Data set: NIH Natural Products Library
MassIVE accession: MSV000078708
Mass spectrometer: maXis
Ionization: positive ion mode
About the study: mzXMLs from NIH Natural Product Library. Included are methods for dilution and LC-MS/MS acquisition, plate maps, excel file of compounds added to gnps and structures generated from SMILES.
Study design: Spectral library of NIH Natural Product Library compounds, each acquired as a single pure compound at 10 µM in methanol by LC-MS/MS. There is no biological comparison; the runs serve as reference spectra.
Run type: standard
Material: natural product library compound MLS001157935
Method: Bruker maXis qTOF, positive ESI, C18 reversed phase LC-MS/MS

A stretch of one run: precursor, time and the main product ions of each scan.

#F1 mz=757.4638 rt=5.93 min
strong (>30%): 757.473
medium (5-30%): 407.159 397.986 292.892 301.165 348.989 677.141 710.406 720.874 430.125 450.821 428.257 755.557 541.758

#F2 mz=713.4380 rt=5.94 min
strong (>30%): 713.439
medium (5-30%): 233.202 255.103 281.959 664.096 246.995 615.493 217.101 372.250 408.194 656.853 112.963 653.124 288.879

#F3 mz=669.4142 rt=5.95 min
strong (>30%): 669.418
medium (5-30%): 147.998 142.945 213.978 479.771 227.112 273.130 523.842
weak (<5%): 194.108 243.107 341.130 451.066 576.964 626.529

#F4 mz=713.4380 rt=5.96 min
strong (>30%): 169.095 214.120 299.097 422.866 343.224 637.110 466.159 371.156 564.757 397.097 439.183 270.976 359.154 214.062

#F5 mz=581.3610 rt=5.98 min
strong (>30%): 581.366
medium (5-30%): 155.069 469.235 171.064 401.699 199.093 243.125 128.046 169.049 355.756 384.991 242.924 579.860 413.922

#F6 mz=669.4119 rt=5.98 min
strong (>30%): 669.420 669.407 171.045 338.114 413.258 188.071 259.012 112.051 322.257 512.394 582.787 587.457 261.941 324.920

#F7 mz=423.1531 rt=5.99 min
strong (>30%): 179.034
medium (5-30%): 153.017 151.040 137.024 123.045 165.069 142.083 308.910 110.935 227.104 294.126 319.095 210.100 154.019

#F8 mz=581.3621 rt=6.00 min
strong (>30%): 581.362
medium (5-30%): 127.037 331.177 303.158 347.181 253.047 447.784 158.936 469.961 519.269 509.357 110.031 220.945 342.097

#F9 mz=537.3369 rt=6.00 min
strong (>30%): 537.337
medium (5-30%): 156.071 215.087 277.346 534.390 142.056 287.151 200.916 496.959 407.066 127.037 152.996 363.356 259.137

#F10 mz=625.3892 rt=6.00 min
strong (>30%): 625.387 622.431 107.968 304.977 121.066 623.409
medium (5-30%): 475.109 443.079 435.296 234.995 351.216 345.126 357.153 457.276

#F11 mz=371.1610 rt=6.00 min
strong (>30%): 283.257 325.319 368.420 125.142 291.008 369.425 96.054 105.069 257.116 295.168
medium (5-30%): 330.010 273.893

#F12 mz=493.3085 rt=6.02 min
strong (>30%): 493.315
medium (5-30%): 218.104 217.994 422.449 357.157 172.059 381.191 171.062 325.075 243.126 405.160 254.966 314.092 155.078

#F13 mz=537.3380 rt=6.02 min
strong (>30%): 537.340
medium (5-30%): 426.192 292.055 371.180 130.063 210.189 442.979 284.133 201.074 200.101 167.047 321.925 148.012 146.082

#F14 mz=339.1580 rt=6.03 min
strong (>30%): 123.043 96.087 229.126
medium (5-30%): 206.129 134.036 196.134 227.058 255.057 124.045 156.069 205.133 196.983 213.134 213.088

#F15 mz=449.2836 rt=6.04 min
strong (>30%): 449.289
medium (5-30%): 247.136 430.170 107.052 127.040 222.970 199.099 407.384 111.041 365.154 273.008 105.069 347.029 163.091

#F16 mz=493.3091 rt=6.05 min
strong (>30%): 493.315 259.118 365.157 171.058 423.173 158.964 271.068 419.172 151.993 208.011 133.059 219.068 338.917 286.308

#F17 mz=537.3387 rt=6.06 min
strong (>30%): 537.341 442.484 257.049 372.181 198.054 216.097 420.777 240.081 477.142 405.182 338.909
medium (5-30%): 365.146 200.919 461.367

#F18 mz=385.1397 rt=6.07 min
strong (>30%): 343.133
medium (5-30%): 166.081 165.069 265.072 129.982 121.031 344.132 349.276 266.084 325.326 196.070 324.328 133.063 252.073

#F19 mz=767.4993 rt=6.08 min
strong (>30%): 355.021 373.169 423.116 123.945 492.122 500.761 579.722 576.138 746.340 371.172 357.143 382.991 393.899 203.052

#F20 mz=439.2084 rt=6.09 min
strong (>30%): 153.019 179.032 265.753
medium (5-30%): 189.123 112.859 115.054 151.046 185.058 263.068 139.036 183.091 159.077 168.162 293.076

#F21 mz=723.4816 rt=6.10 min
strong (>30%): 723.491 192.945 372.165 721.463 395.228
medium (5-30%): 335.197 719.342 357.166 293.182 338.276 461.880 685.297 211.817 503.111

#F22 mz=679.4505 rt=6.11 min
strong (>30%): 267.896 140.052 325.201 255.959 270.188 158.969 229.880 435.924 535.215 231.122 642.069 461.218 528.010 132.981

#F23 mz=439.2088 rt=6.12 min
strong (>30%): 153.020 371.164
medium (5-30%): 154.044 293.079 156.111 175.071 303.113 227.772 186.060 371.136 167.080 270.070 235.096 312.214

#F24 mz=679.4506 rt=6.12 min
strong (>30%): 679.456
medium (5-30%): 371.175 585.125 677.949 534.133 432.841 494.146 562.348 357.159 269.092 406.826 515.354 365.127 387.154

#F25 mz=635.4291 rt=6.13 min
strong (>30%): 635.433
medium (5-30%): 371.163 158.974 473.276 161.099 382.223 240.905 268.023 273.930 449.808 410.217 200.927 518.114 615.676

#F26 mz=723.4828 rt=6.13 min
strong (>30%): 309.183 371.165 129.986 379.198 173.094 346.911 358.901 376.212 647.136 480.164 575.144 297.797 373.403 373.138

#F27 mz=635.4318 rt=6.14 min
strong (>30%): 635.431
medium (5-30%): 226.942 357.146 371.164 633.473 224.134 342.863 174.090 569.079 432.969 373.168 519.387 553.308 523.974

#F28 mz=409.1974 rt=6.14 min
strong (>30%): 153.019 145.063
medium (5-30%): 372.173 335.127 201.055 241.089 255.070 297.079 254.213 154.024 159.042 144.888 196.076 353.140

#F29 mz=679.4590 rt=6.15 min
strong (>30%): 531.844 181.082 327.267 322.922 511.691 677.438 407.890 372.177 193.133 212.115 329.691 553.083 297.007 361.280

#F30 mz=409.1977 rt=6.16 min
strong (>30%): 153.019 241.088 201.055 371.170 128.060 161.061
medium (5-30%): 166.027 267.067 255.070 199.075 335.130 159.044 239.178 341.119

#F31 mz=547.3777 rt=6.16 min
strong (>30%): 547.379 144.073
medium (5-30%): 323.122 249.796 115.963 374.173 511.408 196.037 512.317 175.116 238.963 330.165 128.956 284.267

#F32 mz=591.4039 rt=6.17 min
strong (>30%): 591.413
medium (5-30%): 379.811 173.047 235.090 365.161 371.173 468.073 517.448 589.418 362.200 562.088 335.127 522.058 357.146

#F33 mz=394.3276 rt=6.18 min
strong (>30%): 394.326 387.135 105.039 109.100 335.299
medium (5-30%): 392.195 136.923 277.005 267.001 149.024 268.101 352.714 188.085 236.163

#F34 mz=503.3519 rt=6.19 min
strong (>30%): 503.356
medium (5-30%): 261.111 123.120 379.140 487.256 418.979 165.968 276.204 357.135 452.865 115.938 107.966 324.333 442.958

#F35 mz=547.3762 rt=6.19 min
strong (>30%): 547.372 262.964 191.078 95.013 156.138 311.273 330.962 444.811 443.666
medium (5-30%): 256.109 371.172 259.897 297.244 427.669

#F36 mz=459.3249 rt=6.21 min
strong (>30%): 131.087 389.189 328.010 341.233 355.129 106.922 455.215 420.173 433.206 418.108 372.158 240.961 119.960 133.038

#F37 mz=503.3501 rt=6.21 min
strong (>30%): 503.357 236.949 217.054 128.969 437.213
medium (5-30%): 401.122 226.956 501.318 395.074 215.091 258.868 242.946 362.219 277.184

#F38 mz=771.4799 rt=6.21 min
strong (>30%): 771.488
medium (5-30%): 226.953 271.154 188.063 245.079 508.150 686.392 523.250 371.173 400.779 419.219 337.138 405.202 430.187

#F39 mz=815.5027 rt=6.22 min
strong (>30%): 815.511 565.151 681.052 718.953 680.912 749.306 755.815 287.859 747.325
medium (5-30%): 268.952 486.189 725.055 198.988 361.905

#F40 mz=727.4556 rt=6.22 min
strong (>30%): 117.057 318.929 358.856 714.440 232.100 414.279 641.353 273.156 165.090 269.949 642.361 402.231 652.372 578.855

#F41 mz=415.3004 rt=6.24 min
strong (>30%): 415.302
medium (5-30%): 284.284 249.951 297.273 323.176 128.895 296.356 257.183 115.837 371.168 149.128 226.875 413.206 339.184

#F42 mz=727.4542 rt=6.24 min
strong (>30%): 727.458
medium (5-30%): 452.848 419.191 436.115 529.190 725.312 599.093 200.099 218.947 435.234 139.156 371.184 408.321 329.193

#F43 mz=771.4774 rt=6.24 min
strong (>30%): 771.484
medium (5-30%): 134.948 200.101 685.209 602.693 341.141 256.223 424.218 349.243 373.088 158.967 469.155 213.001 523.282

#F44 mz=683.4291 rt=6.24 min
strong (>30%): 683.433
medium (5-30%): 597.333 598.325 371.166 142.947 150.947 113.094 405.278 505.122 254.897 274.138 334.884 511.188 367.161

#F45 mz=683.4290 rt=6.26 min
strong (>30%): 683.432
medium (5-30%): 597.301 531.179 215.088 331.175 171.058 456.821 235.066 168.015 303.139 419.227 549.190 115.073 243.116

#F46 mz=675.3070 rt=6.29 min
strong (>30%): 301.142
medium (5-30%): 245.086 483.112 301.079 233.129 409.842 376.803 582.125 248.000 569.089 411.859 302.156 395.247 631.006

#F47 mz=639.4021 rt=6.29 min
strong (>30%): 639.407
medium (5-30%): 553.294 633.318 419.219 563.146 293.032 156.076 259.108 337.906 300.096 391.195 567.298 265.147 375.199

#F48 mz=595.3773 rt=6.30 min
strong (>30%): 595.383
medium (5-30%): 155.068 315.185 319.227 509.271 593.698 232.091 353.994 510.135 171.066
weak (<5%): 287.151 321.222 378.850 524.285

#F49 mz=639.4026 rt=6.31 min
strong (>30%): 639.405
medium (5-30%): 301.145 361.201 403.161 491.765 123.120 303.142 368.245 200.930 156.074 358.174 462.741 316.183 371.160

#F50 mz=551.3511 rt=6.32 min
strong (>30%): 551.354
medium (5-30%): 465.247 303.140 479.264 199.095 111.041 200.107 171.066 485.333 157.080 271.146 217.063 133.981 169.080

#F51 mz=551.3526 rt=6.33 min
strong (>30%): 551.357
medium (5-30%): 465.238 199.093 496.229 202.083 289.130 186.089 299.948 301.964 331.190 111.040 164.081 465.288 301.166

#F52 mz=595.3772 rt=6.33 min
strong (>30%): 595.382
medium (5-30%): 243.114 127.038 112.043 301.135 507.052 244.864 375.210 172.035 393.928 171.074 331.161 523.305 202.108

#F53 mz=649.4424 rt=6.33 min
strong (>30%): 649.451
medium (5-30%): 158.962 429.280 597.954 271.137 577.262 362.864 373.158 240.878 278.100 378.959 184.889 283.098 423.219

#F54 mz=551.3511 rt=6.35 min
strong (>30%): 551.359
medium (5-30%): 199.091 239.268 188.077 200.113 98.031 269.126 151.969 154.116 465.241 514.230 186.082 175.952 127.042

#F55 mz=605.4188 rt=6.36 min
strong (>30%): 605.418
medium (5-30%): 301.142 518.191 290.774 504.362 294.906 414.000 301.975 412.078 562.278 305.917 470.156 153.935 519.928

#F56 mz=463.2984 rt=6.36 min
strong (>30%): 463.304
medium (5-30%): 134.082 218.079 133.063 419.191 155.066 460.351 401.170 120.967 126.961 156.071 329.241 188.104 206.046

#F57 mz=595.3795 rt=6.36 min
strong (>30%): 595.381 426.920 394.924
medium (5-30%): 305.189 461.256 140.071 488.175 319.174 372.162 119.960 199.129 273.226 552.139 227.136

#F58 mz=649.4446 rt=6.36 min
strong (>30%): 649.445 228.253 372.170 158.022 243.933 216.932 373.288 291.229 456.162 226.953 289.916 609.181 311.273 260.986

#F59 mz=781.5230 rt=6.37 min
strong (>30%): 781.535 371.163
medium (5-30%): 428.278 156.953 480.064 693.985 184.886 563.166 434.782 332.332 496.180 706.107 509.120 643.376

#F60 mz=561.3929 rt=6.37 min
strong (>30%): 561.393
medium (5-30%): 393.209 371.164 306.174 364.219 535.624 284.207 518.907 285.688 545.248 416.660 379.005
weak (<5%): 213.018 252.933

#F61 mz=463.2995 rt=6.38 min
strong (>30%): 463.306
medium (5-30%): 385.313 204.008 383.157 421.186 121.099 355.069 395.085 185.003 277.009 145.102 367.161 419.198 240.967

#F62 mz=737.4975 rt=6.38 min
strong (>30%): 737.498
medium (5-30%): 371.159 417.009 133.082 372.185 627.172 449.145 531.340 158.964 649.716 297.076 407.079 674.084 425.079

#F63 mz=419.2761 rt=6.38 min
strong (>30%): 419.277
medium (5-30%): 179.037 353.140 231.143 358.264 102.094 280.878 297.282 340.200 271.022 366.177 156.081 333.159 372.170

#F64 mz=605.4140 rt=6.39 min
strong (>30%): 605.422
medium (5-30%): 284.945 516.566 535.822 603.407 503.785 161.104 175.114 176.045 302.147 383.096 423.141 288.931 354.290

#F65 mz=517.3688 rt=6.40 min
strong (>30%): 517.369
medium (5-30%): 504.826 161.059 297.035 354.938 135.008 351.209 165.013 226.950 230.955 514.161 326.872 182.894 229.934

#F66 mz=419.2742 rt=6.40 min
strong (>30%): 419.271
medium (5-30%): 103.041 157.020 293.134 105.035 171.065 337.193 174.083 416.310 127.031 360.199 123.113 200.930 347.255

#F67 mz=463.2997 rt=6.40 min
strong (>30%): 463.293 248.057 312.088 397.232 398.117 193.999 107.976 183.048 237.145 383.146 273.963 367.141 461.333 378.199

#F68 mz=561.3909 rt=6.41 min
strong (>30%): 371.157 374.192 107.966 363.026 399.238 263.167 140.162 287.147 184.889 371.237 123.111 558.385 346.258 372.166

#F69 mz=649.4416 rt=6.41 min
strong (>30%): 371.169 345.227 376.440 502.022 245.110 411.120 647.447 595.765 135.080 395.180 588.254 580.033 546.024 606.005

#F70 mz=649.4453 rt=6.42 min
strong (>30%): 649.448
weak (<5%): 468.766 579.649 387.111 290.000 597.305 301.850 97.028 350.273 407.127 628.867 211.116 269.066 530.577

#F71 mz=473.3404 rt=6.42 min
strong (>30%): 473.343
medium (5-30%): 371.183 172.127 253.839 243.181 392.064 204.253 132.084 413.250 336.134 432.203 471.347 161.129 455.295

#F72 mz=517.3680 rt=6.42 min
strong (>30%): 517.373
medium (5-30%): 427.232 385.046 345.244 291.228 406.416 327.102 171.008 295.206 371.168 350.188 142.158 261.040 291.874

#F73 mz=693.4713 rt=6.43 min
strong (>30%): 693.475
medium (5-30%): 265.108 140.958 605.407 374.908 236.983 301.141 156.953 398.856 404.829 261.137 332.894 500.800 409.818

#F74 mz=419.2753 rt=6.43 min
strong (>30%): 419.273 96.017 132.103 246.051 159.084
medium (5-30%): 292.133 327.185 241.195 212.133

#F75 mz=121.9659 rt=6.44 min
strong (>30%): 107.075 106.067
medium (5-30%): 108.927

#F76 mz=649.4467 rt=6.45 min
strong (>30%): 649.449
medium (5-30%): 303.179 350.281 315.186 229.997 372.161 294.123 519.278 530.088 296.140 342.929 448.858 136.913 371.168

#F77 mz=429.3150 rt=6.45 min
strong (>30%): 429.316 311.294 373.180 312.302
medium (5-30%): 208.134 341.133 383.852 219.063 400.149 191.009 276.062 166.854 217.116 362.208

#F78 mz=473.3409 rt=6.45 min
strong (>30%): 473.346 215.915 170.085
medium (5-30%): 117.052 341.236 438.182 456.344 253.731 225.038 387.155 123.023 187.090 455.210 239.114

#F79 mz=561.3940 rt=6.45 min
strong (>30%): 561.396
medium (5-30%): 559.392 281.308 371.160 373.907 288.180 212.905 534.685 128.924 173.078 173.112 293.179 545.048 277.098

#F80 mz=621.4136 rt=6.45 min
strong (>30%): 621.406 619.457 319.017 581.390 134.906 585.390
medium (5-30%): 142.938 431.223 539.361 619.418 184.891 515.349 366.893 597.982

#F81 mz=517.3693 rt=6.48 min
strong (>30%): 517.374
medium (5-30%): 300.993 391.198 372.147 244.923 123.120 507.154 441.827 475.826 507.338 182.074 315.833 371.164 414.210

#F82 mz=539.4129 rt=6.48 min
strong (>30%): 135.117 173.093 315.199 159.083 255.178 160.085 433.715 416.164 253.142 107.091 297.182 176.092 107.048 339.951

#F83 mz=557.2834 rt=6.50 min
strong (>30%): 379.187 380.191
medium (5-30%): 255.176 159.081 413.175 133.067 473.183 126.847 135.114 399.180 107.052 173.099 456.170 256.179

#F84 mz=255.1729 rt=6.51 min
strong (>30%): 159.083 144.056 133.065 141.071 145.069 131.088 109.100
medium (5-30%): 135.118 146.898 157.065 115.058 253.167 95.085 132.103

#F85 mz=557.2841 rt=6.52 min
strong (>30%): 379.186 159.078 380.188 133.066
medium (5-30%): 490.776 131.982 173.097 175.003 241.146 474.181 377.182 221.161 147.077 255.180

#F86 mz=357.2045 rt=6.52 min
strong (>30%): 135.116 107.049 159.081 147.119 255.178 173.095
medium (5-30%): 107.088 108.051 273.186 133.067 199.110 145.063 149.133 161.100

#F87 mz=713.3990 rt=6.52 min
strong (>30%): 255.176 159.080 133.065
medium (5-30%): 315.198 256.177 135.118 107.050 297.188 145.066 316.203 298.189 357.208 160.086 273.180

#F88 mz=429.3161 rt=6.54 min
strong (>30%): 429.319
medium (5-30%): 311.292 272.197 324.311 427.302 297.244 118.992 388.149 313.306 212.861 219.079 265.727
weak (<5%): 273.288 383.365

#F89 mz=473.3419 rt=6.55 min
strong (>30%): 473.347
medium (5-30%): 135.117 403.198 274.227 103.057 135.006 392.865 471.248 130.991 431.956 243.098 199.092 310.862 337.716

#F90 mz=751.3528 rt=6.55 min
strong (>30%): 371.160 419.191 429.279 292.113 308.089 226.960 335.219 394.302 506.209 375.190 451.853 247.869 483.183 372.185

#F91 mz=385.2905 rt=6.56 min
strong (>30%): 385.296
medium (5-30%): 123.118 297.148 308.312 228.097 371.072 191.177 152.015 233.196 244.988 147.084 374.015 175.072 241.784
